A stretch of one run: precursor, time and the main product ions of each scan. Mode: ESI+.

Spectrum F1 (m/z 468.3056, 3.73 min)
m/z          intensity
86.092       8
110.072      11
119.088      9
123.117      7
135.095      8
135.118      6
139.047      7
139.080      8
147.079      10
156.078      11
157.104      7
162.110      7
177.082      10
180.100      8
199.107      6
215.143      7
229.158      8
259.083      10
259.175      8
265.138      7
283.112      7
303.071      10
317.033      7
408.164      16
421.271      7
447.302      7
447.655      7
448.270      7
449.251      13
451.276      11
453.196      7
453.826      8
460.677      7
466.163      14
466.291      32
468.307      100

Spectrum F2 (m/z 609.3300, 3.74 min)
m/z          intensity
86.097       23
147.112      19
181.051      22
189.130      26
199.176      20
206.117      23
207.122      38
271.202      20
301.061      23
331.164      57
332.174      33
344.173      37
353.147      24
359.159      100
360.162      42
375.032      18
410.702      17
419.225      30
430.092      18
440.257      20
466.225      53
467.239      71
468.247      31
469.260      19
482.231      25
485.261      43
564.254      17
573.254      21
574.230      18
590.294      25
591.317      71
604.735      24
607.180      23
607.286      21
607.326      77
609.332      78

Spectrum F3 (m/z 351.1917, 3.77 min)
m/z          intensity
124.075      9
136.077      24
164.072      71
165.073      6
182.081      100
183.081      7
226.048      4

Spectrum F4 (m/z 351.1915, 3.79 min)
m/z          intensity
124.074      7
125.085      5
125.098      4
136.076      38
137.076      5
149.130      5
164.072      100
165.076      8
182.080      95
183.082      19
210.113      5
249.114      6
256.057      5
277.214      4
295.233      5
313.234      5
349.204      5

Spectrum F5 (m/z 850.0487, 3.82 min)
m/z          intensity
129.100      8
136.076      10
175.986      5
213.051      5
226.043      5
247.934      5
297.929      6
312.152      5
316.858      5
325.157      5
326.119      8
330.173      5
346.180      5
350.961      6
355.080      7
384.198      5
408.225      7
411.942      5
431.930      7
475.190      5
564.280      5
591.188      5
604.333      8
649.311      5
675.997      6
684.312      5
695.349      5
807.999      100
809.009      24
841.465      5
842.069      7
843.419      5
846.452      6
846.757      5
848.456      5
850.039      17

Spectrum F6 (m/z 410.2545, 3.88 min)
m/z          intensity
85.028       10
120.083      8
123.046      20
143.079      8
148.111      8
149.060      14
154.067      8
163.076      10
182.124      21
187.144      11
193.132      8
194.123      8
245.153      9
249.146      19
250.155      8
258.135      8
260.179      8
266.203      9
267.163      10
272.207      11
292.136      9
313.112      9
341.085      10
344.197      8
349.412      10
354.245      9
356.273      9
363.194      21
375.194      11
377.282      12
390.272      12
392.119      8
408.207      22
408.282      17
408.664      8
410.257      100

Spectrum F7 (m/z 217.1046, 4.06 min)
m/z          intensity
81.061       5
86.095       4
111.986      10
134.997      9
158.074      10
173.982      8
174.968      11
190.900      12
192.987      8
194.146      12
195.012      6
198.150      9
205.020      11
213.007      9
213.961      9
214.052      10
217.104      100

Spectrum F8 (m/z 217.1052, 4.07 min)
m/z          intensity
92.049       7
107.047      10
127.008      12
132.005      9
133.930      6
150.971      7
162.024      16
164.045      13
170.079      5
170.990      7
174.983      6
183.031      38
191.020      8
191.996      7
195.040      13
213.858      11
217.104      100

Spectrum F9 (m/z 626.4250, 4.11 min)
m/z          intensity
157.134      6
185.131      5
199.183      6
215.138      7
216.136      9
227.176      11
228.173      4
238.973      4
246.196      3
274.080      3
277.168      4
285.194      3
298.212      6
311.214      4
333.180      3
381.243      4
387.146      4
399.256      4
400.249      5
411.285      4
424.297      7
459.265      5
470.220      4
475.308      4
495.343      7
513.335      7
514.347      3
548.323      3
584.254      4
602.103      4
608.412      5
623.029      8
623.300      4
624.023      6
624.262      3
626.424      100

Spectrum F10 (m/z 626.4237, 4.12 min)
m/z          intensity
160.130      12
190.012      10
190.091      9
210.159      10
216.144      9
217.142      9
241.160      9
283.207      10
284.203      12
301.174      10
302.024      9
311.248      10
325.178      10
331.110      11
333.187      9
343.245      13
349.148      11
368.695      11
369.178      11
395.254      12
407.275      12
416.221      10
430.284      10
447.223      10
477.754      11
513.378      11
525.378      11
561.456      9
592.327      13
594.329      10
595.201      10
602.251      11
618.232      10
624.339      15
624.822      10
626.426      100

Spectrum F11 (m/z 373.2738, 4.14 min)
m/z          intensity
81.073       14
108.048      13
115.058      18
123.045      17
132.101      19
133.099      38
141.054      14
142.078      13
145.102      52
156.059      13
171.116      24
173.135      17
175.149      15
185.132      26
199.145      21
207.147      16
213.167      25
221.154      18
229.160      16
231.032      16
231.144      16
232.098      22
243.173      30
245.154      21
250.104      28
255.212      15
303.232      14
329.255      14
335.168      19
335.232      18
353.247      51
354.254      22
355.269      53
355.302      19
371.258      100
373.269      55

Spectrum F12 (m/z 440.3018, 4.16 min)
m/z          intensity
131.086      10
171.114      11
183.117      9
184.120      5
185.130      10
197.133      12
207.121      9
223.147      18
225.168      12
233.118      5
239.144      8
261.151      17
265.191      7
271.158      5
281.185      7
287.166      15
301.181      10
305.219      6
313.181      11
323.240      9
341.247      10
342.254      5
353.242      10
369.241      100
370.242      11
371.253      15
387.256      59
388.255      6
389.268      12
405.267      57
406.276      6
407.283      9
412.210      6
424.753      5
438.135      6
440.298      15

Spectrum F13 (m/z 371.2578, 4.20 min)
m/z          intensity
81.068       10
107.087      10
143.088      13
147.108      10
155.086      14
166.100      10
169.103      14
181.100      10
183.119      11
193.111      11
195.126      22
197.133      16
198.138      16
211.117      10
211.147      16
217.105      10
221.073      10
223.157      17
225.163      22
233.028      10
233.157      19
235.137      10
237.169      12
252.187      10
287.167      14
289.197      10
297.096      10
303.150      10
309.384      10
336.258      12
350.702      11
351.247      11
353.247      100
354.248      31
369.248      43
371.255      62

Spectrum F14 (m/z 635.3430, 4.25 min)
m/z          intensity
173.091      6
189.130      6
193.053      5
223.115      7
229.092      7
329.107      5
343.159      9
346.186      8
347.192      6
348.210      7
353.249      9
357.151      11
359.153      7
387.192      100
388.195      20
425.274      7
453.231      6
464.227      8
465.189      8
465.228      10
466.233      16
467.239      8
503.313      6
510.260      14
511.267      12
535.078      5
543.135      6
562.163      7
568.783      5
589.297      18
590.308      7
621.252      6
627.250      7
628.068      8
632.358      6
635.346      57

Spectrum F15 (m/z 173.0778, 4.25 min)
m/z          intensity
86.100       9
104.006      3
125.986      6
128.108      8
131.928      12
132.002      8
144.982      8
149.066      8
149.956      7
150.009      14
150.973      8
151.932      7
155.977      6
156.104      7
157.030      8
173.079      100

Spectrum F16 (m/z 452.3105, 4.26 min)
m/z          intensity
105.070      4
107.078      5
120.065      5
121.101      9
123.080      4
136.067      4
144.102      13
145.033      4
145.101      12
153.087      5
156.079      9
159.116      6
178.053      5
181.023      6
215.184      5
230.192      4
253.205      4
273.184      5
278.203      4
283.182      4
299.049      6
326.068      6
353.693      4
359.246      4
371.230      4
377.266      4
381.060      5
381.269      4
403.705      4
406.308      13
407.310      5
411.743      5
433.768      4
450.202      5
450.245      7
452.310      100

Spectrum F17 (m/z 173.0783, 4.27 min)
m/z          intensity
131.964      5
132.957      14
144.995      6
149.940      12
150.013      15
151.931      10
152.066      14
155.056      7
155.979      16
173.077      100

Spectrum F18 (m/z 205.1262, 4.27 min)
m/z          intensity
127.096      12
132.958      7
135.043      7
145.105      9
159.077      9
161.083      5
163.118      6
176.107      6
181.051      14
181.994      12
184.068      9
187.113      8
188.068      4
195.018      4
205.125      100

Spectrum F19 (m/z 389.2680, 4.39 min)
m/z          intensity
121.106      12
133.102      32
147.116      14
159.119      13
166.062      12
167.093      17
180.149      12
183.114      14
185.136      18
197.129      30
211.147      40
215.145      17
221.155      13
222.108      16
230.144      12
235.173      16
237.167      13
245.158      35
245.193      12
247.168      22
261.140      13
302.184      16
315.226      14
317.221      24
336.234      16
337.250      16
353.221      23
353.250      100
354.247      13
355.268      49
356.269      17
369.259      21
371.262      74
373.276      31
387.154      13
387.260      41

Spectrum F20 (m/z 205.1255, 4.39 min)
m/z          intensity
77.003       10
117.072      8
122.057      7
147.081      7
152.010      8
158.978      7
163.068      12
163.117      7
167.018      19
181.122      7
182.049      8
187.118      11
189.098      14
197.960      5
202.040      17
205.125      100

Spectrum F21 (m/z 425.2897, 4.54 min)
m/z          intensity
86.096       14
128.068      14
133.104      25
139.084      24
147.119      37
159.050      18
159.118      46
173.133      14
183.116      33
186.134      14
187.149      18
189.131      15
199.148      19
225.140      19
241.131      15
243.137      20
245.144      18
254.150      15
256.202      16
258.193      17
267.212      15
335.239      17
347.143      16
353.243      99
369.245      19
371.262      100
372.263      53
385.661      18
389.270      70
390.280      32
405.254      20
406.278      17
406.904      17
407.273      39
410.280      20
423.253      27

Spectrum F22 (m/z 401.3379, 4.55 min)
m/z          intensity
117.048      5
119.041      3
127.076      3
132.068      3
133.972      3
148.084      3
155.013      4
162.139      4
173.095      3
193.028      3
211.143      3
215.111      3
225.121      3
260.200      4
279.135      4
279.233      4
299.133      3
331.056      3
331.283      4
345.250      4
346.182      3
348.287      11
355.301      3
358.141      4
361.143      3
363.290      4
365.320      7
366.302      12
370.202      4
383.331      15
385.317      11
392.254      3
394.157      4
399.301      4
399.700      3
401.339      100

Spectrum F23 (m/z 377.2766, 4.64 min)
m/z          intensity
107.082      6
121.106      7
129.070      7
140.050      7
145.096      12
163.074      11
169.100      12
170.108      8
173.095      11
189.064      8
196.962      10
199.041      7
209.164      6
212.067      9
213.169      8
220.101      7
232.128      7
241.006      9
243.135      7
253.198      18
258.156      8
269.224      6
271.179      11
297.185      7
297.218      10
298.185      8
323.222      11
339.230      12
341.267      6
342.248      7
357.234      10
357.274      23
359.268      32
360.268      6
375.280      21
377.276      100

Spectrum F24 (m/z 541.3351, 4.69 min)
m/z          intensity
79.055       13
109.103      12
136.084      11
143.085      12
145.098      21
148.990      11
149.098      16
149.136      19
169.105      13
172.033      15
187.146      12
197.130      13
211.150      15
227.182      13
235.172      25
241.192      15
261.185      12
271.205      14
307.228      12
313.208      17
321.932      20
337.252      46
352.195      13
355.264      100
356.267      14
373.275      94
391.283      86
441.344      19
460.347      18
507.504      18
507.996      13
509.286      13
523.275      12
533.360      12
538.282      20
539.279      14

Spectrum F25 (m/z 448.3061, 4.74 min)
m/z          intensity
109.101      3
114.068      2
129.053      3
132.107      3
135.081      2
135.115      3
151.151      3
163.107      4
188.135      2
190.125      3
192.063      2
194.132      3
195.115      4
204.136      3
211.149      3
246.187      4
253.190      5
260.198      3
271.203      3
282.227      2
283.240      5
287.199      3
303.069      3
310.285      3
318.228      3
324.225      3
343.162      2
370.254      3
400.271      3
412.285      2
420.200      3
429.255      3
429.300      7
431.320      3
446.261      4
448.303      100

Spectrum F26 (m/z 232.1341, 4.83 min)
m/z          intensity
105.033      5
146.085      7
148.109      5
162.087      8
173.087      8
175.097      6
181.038      6
189.079      18
203.097      9
204.101      100
205.103      9
217.109      7
232.134      87

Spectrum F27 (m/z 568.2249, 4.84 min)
m/z          intensity
133.098      5
137.097      8
147.118      6
159.121      6
176.890      6
210.087      6
219.793      7
235.187      6
337.243      7
361.091      8
393.212      18
394.202      10
411.222      31
412.224      11
413.261      8
429.233      38
431.242      11
447.238      14
448.243      18
453.336      6
465.210      7
487.304      11
491.179      6
509.185      18
522.396      6
527.199      45
528.206      7
529.191      9
535.281      6
545.205      100
546.213      16
547.215      10
561.201      8
561.651      9
566.368      7
568.227      6

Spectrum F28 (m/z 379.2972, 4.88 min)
m/z          intensity
86.892       3
87.042       2
97.104       3
106.049      3
144.095      3
154.089      3
158.112      3
159.119      3
175.109      3
180.099      4
180.980      3
192.136      4
193.111      3
221.191      4
227.176      2
248.194      3
251.186      4
264.193      2
289.193      3
313.096      2
315.247      3
324.661      3
326.250      2
332.096      3
335.720      3
340.202      4
341.107      4
341.242      3
344.252      3
345.244      3
346.268      2
360.263      3
361.288      12
362.271      10
377.275      8
379.296      100

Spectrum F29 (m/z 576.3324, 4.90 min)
m/z          intensity
86.100       9
86.990       9
122.025      62
125.087      8
147.118      10
153.054      8
154.120      8
171.115      9
177.089      9
189.130      9
191.143      12
196.078      10
227.145      8
229.163      10
283.174      9
285.165      8
314.025      7
332.278      7
453.270      7
455.317      17
456.323      16
460.247      9
462.044      9
485.271      8
487.284      66
488.286      13
489.251      8
489.291      10
521.128      8
522.326      9
556.328      8
558.341      9
573.278      20
574.300      11
574.366      7
576.333      100

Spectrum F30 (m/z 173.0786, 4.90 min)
m/z          intensity
104.010      7
116.070      10
131.928      5
150.016      13
155.105      9
167.949      11
173.077      100

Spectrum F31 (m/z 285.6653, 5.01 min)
m/z          intensity
145.130      14
151.062      14
157.079      12
175.018      25
178.104      13
196.112      20
197.111      12
203.101      21
205.052      18
205.120      21
209.127      21
215.120      39
215.844      16
217.264      16
221.059      14
221.088      14
224.127      100
225.129      28
231.087      21
233.131      61
234.219      13
235.099      13
236.133      16
242.138      34
251.141      57
254.145      13
260.146      82
260.208      18
261.141      14
263.291      15
266.186      12
270.105      12
272.157      88
272.771      18
274.162      25
284.133      14

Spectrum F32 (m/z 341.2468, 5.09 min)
m/z          intensity
95.081       7
107.091      4
119.089      5
123.082      5
133.102      6
136.120      4
143.092      4
171.113      4
173.059      5
173.132      4
177.092      4
181.126      9
183.109      5
185.079      4
185.135      7
186.140      6
191.105      10
199.076      4
205.117      4
206.100      6
211.082      5
215.142      5
225.047      4
234.002      4
239.176      5
249.228      4
254.206      4
273.189      4
281.227      7
291.128      4
295.244      4
296.207      9
320.147      5
322.142      4
323.230      4
341.250      100

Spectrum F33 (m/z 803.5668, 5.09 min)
m/z          intensity
171.118      4
213.165      5
281.223      6
323.237      5
341.247      100
342.251      27
343.252      5
353.253      9
355.259      4
359.260      28
360.261      23
373.277      5
377.268      11
395.240      6
783.531      6
784.572      4
801.548      14
803.570      7

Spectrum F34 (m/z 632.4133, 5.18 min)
m/z          intensity
111.114      2
133.101      2
156.025      2
159.124      3
161.132      5
183.037      2
199.144      2
213.160      2
313.126      2
349.116      2
355.263      11
356.260      2
356.287      2
391.286      3
411.218      7
412.222      3
429.233      17
430.231      4
431.242      3
432.189      3
446.277      5
447.243      44
448.251      6
449.251      2
465.251      13
483.278      2
575.050      2
605.391      3
605.444      2
605.891      3
614.404      2
614.908      3
623.409      2
623.915      2
629.366      3
632.412      100

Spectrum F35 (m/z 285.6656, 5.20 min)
m/z          intensity
85.065       15
98.977       9
148.065      9
159.115      15
171.118      9
185.078      9
186.085      10
196.095      15
199.100      12
200.116      14
204.063      9
205.096      17
205.111      14
206.111      20
208.111      9
213.162      10
215.119      49
216.123      11
217.080      10
224.125      100
224.833      9
225.129      9
225.171      11
233.130      65
241.102      10
242.136      45
247.182      9
251.141      17
254.135      20
257.105      11
257.236      11
263.151      51
272.154      26
274.154      9

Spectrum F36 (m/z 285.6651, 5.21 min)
m/z          intensity
79.052       6
105.071      5
109.100      6
137.093      7
145.103      14
148.066      5
159.113      8
171.116      7
177.089      7
183.084      9
183.108      6
187.152      6
203.102      6
206.111      12
211.115      6
212.094      5
215.119      40
215.163      6
215.901      10
224.126      100
233.131      61
241.171      5
242.134      16
251.142      22
254.146      14
260.157      13
263.150      30
267.150      6
271.121      8
272.155      38

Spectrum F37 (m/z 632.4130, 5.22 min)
m/z          intensity
107.051      2
147.111      3
159.114      4
161.132      2
165.012      2
185.134      3
189.168      2
216.137      3
256.236      3
257.194      2
305.172      2
335.210      2
337.255      5
355.261      8
393.255      3
401.694      2
405.227      3
411.225      4
412.226      3
429.233      9
430.239      6
431.242      3
432.193      4
447.241      30
448.243      10
465.251      6
466.255      3
579.112      2
605.896      3
606.418      3
614.409      7
623.408      4
629.371      2
629.430      2
630.386      4
632.410      100

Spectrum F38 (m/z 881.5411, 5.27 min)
m/z          intensity
104.110      5
120.079      20
135.118      6
153.091      5
169.097      6
177.054      6
195.148      5
199.142      7
205.057      5
226.116      5
247.162      5
261.185      5
274.188      6
327.262      5
337.263      8
353.212      5
355.265      84
356.270      23
357.283      18
358.289      11
359.259      13
360.263      6
373.226      9
373.275      100
374.270      18
376.287      9
391.282      32
431.815      5
439.311      8
469.307      6
471.310      8
475.339      7
557.153      6
677.413      5
843.993      9
879.485      7

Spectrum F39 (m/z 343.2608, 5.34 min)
m/z          intensity
93.068       20
107.082      11
115.068      14
116.071      21
119.085      23
121.102      21
132.090      10
147.118      10
163.148      17
173.129      14
177.128      17
187.140      14
189.126      21
216.184      9
217.197      10
223.079      9
231.171      11
233.120      10
241.189      10
245.150      11
249.191      11
250.188      10
253.192      10
271.158      12
282.232      10
283.245      11
298.156      10
313.132      12
313.267      10
313.687      10
315.154      12
323.273      9
325.250      17
326.253      9
341.158      9
343.263      100

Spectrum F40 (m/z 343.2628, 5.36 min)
m/z          intensity
84.082       10
94.035       21
95.083       10
107.087      19
109.090      9
125.092      9
139.033      11
147.069      11
147.115      26
161.132      24
184.115      8
208.147      9
211.145      13
215.171      13
221.053      8
221.158      14
223.172      21
224.092      9
237.125      8
239.144      19
241.145      10
243.093      10
261.069      16
270.186      8
281.217      10
287.198      8
304.153      12
305.152      9
307.239      10
314.136      10
324.079      9
326.184      10
326.204      12
326.274      9
333.162      11
343.265      100

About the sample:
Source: Mus musculus
Instrument: maXis
Dataset: CalTech murine model autism study
Keywords: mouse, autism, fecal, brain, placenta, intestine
